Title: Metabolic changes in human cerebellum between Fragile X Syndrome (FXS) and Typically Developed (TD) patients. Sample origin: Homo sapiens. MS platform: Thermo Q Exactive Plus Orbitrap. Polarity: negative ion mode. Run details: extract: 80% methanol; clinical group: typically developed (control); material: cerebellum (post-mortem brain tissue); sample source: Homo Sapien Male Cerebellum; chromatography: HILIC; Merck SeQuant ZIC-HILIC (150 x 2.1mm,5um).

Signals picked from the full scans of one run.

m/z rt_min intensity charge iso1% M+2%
145.051 8.11 6.7e5 - - -
109.040 8.11 5.7e5 - - -
131.035 8.11 3.7e5 - - -
148.051 8.11 3.2e5 - - -
157.051 8.11 2.8e5 - - -
171.067 8.11 2.7e5 - - -
163.062 8.11 2.6e5 - - -
133.051 8.11 2.5e5 - - -
298.113 8.14 3.0e5 1 10 -
166.053 8.19 5.6e5 - - -
182.986 8.19 5.3e5 - - -
134.894 8.19 4.6e5 - - -
294.029 8.19 2.8e5 1 10 5
127.050 8.21 7.4e5 - - -
200.997 8.21 5.2e5 - - -
100.932 8.21 5.1e5 - - -
244.987 8.21 3.7e5 - - -
292.059 8.21 3.6e5 1 8 -
202.072 8.21 3.3e5 1 11 -
115.920 8.21 2.9e5 - - -
145.061 8.23 1.4e7 1 6 -
165.018 8.23 3.7e5 - - -
121.028 8.23 3.1e5 - - -
223.932 8.26 3.2e5 - - -
316.035 8.28 2.9e5 1 12 -
175.024 8.31 2.4e7 1 7 1
124.006 8.31 2.0e7 1 2 5
274.950 8.31 2.3e6 1 10 3
300.040 8.31 1.9e6 1 9 5
94.979 8.31 8.6e5 - - -
249.022 8.31 8.4e5 1 4 -
218.067 8.31 8.3e5 1 10 -
254.016 8.31 5.4e5 - - -
174.016 8.31 5.1e5 - - -
143.107 8.31 4.3e5 - - -
115.003 8.31 4.1e5 - - -
128.034 8.31 3.9e5 - - -
80.964 8.31 3.1e5 - - -
256.940 8.31 2.5e5 - - -
351.057 8.31 4.4e5 1 16 2
